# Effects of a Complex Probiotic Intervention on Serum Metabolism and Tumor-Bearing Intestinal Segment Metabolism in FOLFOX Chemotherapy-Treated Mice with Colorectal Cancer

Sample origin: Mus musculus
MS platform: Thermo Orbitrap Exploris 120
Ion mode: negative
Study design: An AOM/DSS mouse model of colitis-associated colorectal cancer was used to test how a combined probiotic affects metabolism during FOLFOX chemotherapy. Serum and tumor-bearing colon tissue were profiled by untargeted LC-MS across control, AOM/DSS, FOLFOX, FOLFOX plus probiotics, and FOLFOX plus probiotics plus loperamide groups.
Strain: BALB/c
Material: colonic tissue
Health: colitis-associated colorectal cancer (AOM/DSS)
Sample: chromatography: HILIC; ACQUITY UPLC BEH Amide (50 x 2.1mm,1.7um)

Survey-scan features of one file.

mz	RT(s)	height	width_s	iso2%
97.122	168	3.8e5	3	-
628.056	168	3.3e5	3	-
1128.116	168	3.1e5	3	-
503.041	168	2.9e5	3	-
158.045	168	2.3e5	11	-
749.578	168	2.2e5	3	-
211.039	168	2.0e5	4	-
111.013	168	2.0e5	3	-
532.079	169	2.2e5	7	-
181.028	170	8.3e5	4	-
227.128	170	7.9e5	5	-
205.064	170	5.9e5	3	-
166.029	170	2.9e5	3	-
116.035	170	2.8e5	5	-
1018.082	170	2.5e5	4	-
183.138	170	2.5e5	4	-
949.088	170	2.4e5	5	-
1081.588	170	2.4e5	4	-
1143.097	170	2.1e5	4	-
1074.102	170	1.9e5	4	-
291.043	170	1.7e5	3	-
885.590	170	1.7e5	3	-
1021.085	170	6.2e5	6	42
309.279	170	2.0e5	53	-
822.575	170	1.5e5	5	-
771.057	171	8.9e5	4	37
896.071	171	5.8e5	4	42
662.016	171	5.7e5	5	31
787.031	171	5.2e5	4	38
912.045	171	3.5e5	4	44
1037.059	171	2.9e5	3	-
447.127	171	2.6e5	3	-
242.051	171	2.5e5	5	-
187.002	171	2.2e5	10	-
329.248	171	1.9e5	71	-
304.069	171	1.5e5	4	-
134.049	172	1.8e6	3	-
521.034	172	1.1e6	4	15
327.232	172	1.1e6	63	-
385.222	172	9.6e5	3	-
537.004	172	8.0e5	5	26
646.045	172	7.7e5	5	26
227.960	172	5.2e5	3	-
322.113	172	3.9e5	3	-
868.172	172	2.2e5	4	-
472.236	172	1.9e5	5	-
793.035	172	1.7e5	3	-
396.004	172	1.4e6	5	25
411.982	172	1.0e6	5	12
320.061	172	8.7e5	3	-
618.144	172	6.8e5	4	20
275.032	172	4.8e5	3	-
302.051	172	4.8e5	3	-
274.060	172	4.2e5	4	-
743.158	172	3.4e5	4	-
331.263	172	3.3e5	68	-
323.077	172	3.0e5	5	-
198.074	172	2.8e5	4	-
365.094	172	2.3e5	8	-
683.995	172	2.2e5	4	-
809.010	172	2.1e5	4	-
416.010	172	2.1e5	3	-
765.138	172	1.6e5	3	-
372.143	172	1.5e5	3	-
286.977	173	2.1e6	5	15
331.011	173	8.4e5	6	-
217.082	173	8.1e5	3	-
346.989	173	7.2e5	6	-
475.122	173	6.0e5	4	-
258.082	173	5.3e5	4	-
221.066	173	4.2e5	4	-
558.978	173	4.0e5	4	-
209.948	173	2.9e5	5	-
433.973	173	2.9e5	5	-
493.984	173	2.4e5	4	-
543.001	173	2.3e5	5	-
640.127	173	2.2e5	4	-
478.008	173	1.9e5	4	-
290.087	173	1.8e5	5	-
656.097	173	1.8e5	3	-
392.159	173	1.7e5	3	-
281.995	174	1.0e6	8	-
266.018	174	9.8e5	8	-
350.108	174	8.8e5	5	-
206.010	174	5.4e5	8	-
267.145	174	5.0e5	5	-
333.986	174	3.9e5	5	-
369.213	174	3.6e5	3	-
417.999	174	3.2e5	5	-
349.963	174	2.4e5	5	-
348.021	174	2.1e5	5	-
413.014	174	2.0e5	4	-
268.993	174	1.9e5	5	-
364.090	174	1.9e6	9	-
325.088	174	6.9e5	9	-
341.082	174	4.2e5	7	-
167.020	174	3.2e5	9	-
432.208	174	3.1e5	3	-
288.119	174	2.9e5	4	-
494.227	174	2.0e5	3	-
306.096	175	1.9e6	4	-
327.062	175	1.3e6	3	-
182.031	175	1.2e6	8	-
262.069	175	1.1e6	3	-
424.174	175	9.0e5	3	-
343.036	175	8.0e5	3	15
322.077	175	6.6e5	3	-
400.135	175	5.9e5	2	-
338.055	175	5.0e5	3	-
387.070	175	4.2e5	3	-
452.063	175	3.6e5	3	-
163.039	175	3.5e5	3	-
338.117	175	3.5e5	3	-
299.149	175	3.4e5	3	-
403.048	175	3.2e5	3	-
468.041	175	2.8e5	3	-
371.050	175	2.3e5	3	-
490.032	175	2.2e5	3	-
315.080	175	2.1e5	5	-
314.171	175	2.0e5	3	-
402.116	175	2.0e5	4	-
474.058	175	1.7e5	3	-
304.150	175	1.7e5	5	-
341.011	175	1.7e5	5	-
315.166	175	1.7e5	3	-
174.992	175	1.5e5	8	-
244.077	176	5.4e5	5	-
278.043	176	5.1e5	3	-
265.043	176	4.5e5	3	-
224.958	176	4.0e5	7	-
306.112	176	3.7e5	3	-
218.022	176	2.3e5	3	-
230.114	176	2.2e5	3	-
426.160	176	2.0e5	5	-
284.970	176	1.9e5	5	-
281.017	176	1.9e5	3	-
359.013	176	1.7e5	5	-
297.054	176	1.6e5	4	-
425.039	176	1.6e5	3	-
485.049	176	1.5e5	3	-
202.048	176	1.5e5	4	-
414.074	176	4.8e5	3	-
352.056	176	3.9e5	3	-
219.977	176	3.2e5	5	-
223.082	176	3.0e5	5	-
283.028	176	2.7e5	5	-
203.999	176	1.7e5	5	-
341.182	176	1.6e5	3	-
111.020	177	2.1e6	3	-
247.093	177	1.3e6	3	-
236.004	177	1.0e6	8	-
238.049	177	1.0e6	3	-
243.061	177	4.7e5	3	-
132.030	177	2.0e5	5	-
275.053	177	2.0e5	5	-
151.026	177	1.9e5	10	-
202.071	177	1.7e5	4	-
256.067	178	1.5e6	3	13
215.128	178	1.3e6	3	-
244.129	178	1.1e6	3	-
272.044	178	8.2e5	3	-
173.093	178	7.4e5	3	-
224.067	178	7.1e5	4	-
329.102	178	5.7e5	3	-
158.118	178	4.7e5	3	-
253.030	178	4.6e5	7	-
226.996	178	4.3e5	7	-
123.902	178	4.2e5	11	-
262.129	178	3.6e5	3	-
128.071	178	3.6e5	3	-
390.117	178	3.4e5	3	-
236.051	178	3.4e5	5	-
245.077	178	2.8e5	7	-
199.072	178	2.8e5	3	-
202.108	178	2.7e5	3	-
345.177	178	2.6e5	5	-
203.067	178	2.1e5	3	-
143.991	178	2.0e5	3	-
240.035	178	1.9e5	5	-
228.993	178	1.5e5	7	-
171.077	178	1.1e6	4	-
196.061	178	6.5e5	3	-
293.175	178	6.4e5	10	-
72.993	178	5.9e5	5	-
294.109	178	3.8e5	2	-
354.045	178	2.3e5	3	-
125.900	178	2.2e5	22	-
133.014	178	1.8e5	4	-
274.140	178	1.7e5	4	-
75.008	179	1.1e6	11	-
116.035	179	8.4e5	3	-
162.939	179	6.4e5	3	-
117.019	179	4.9e5	5	-
142.998	179	2.6e5	10	-
119.035	179	2.4e5	4	-
155.020	180	1.1e6	3	-
208.072	180	8.2e5	2	-
154.036	180	6.5e5	8	-
129.019	180	6.4e5	10	-
173.009	180	5.9e5	10	-
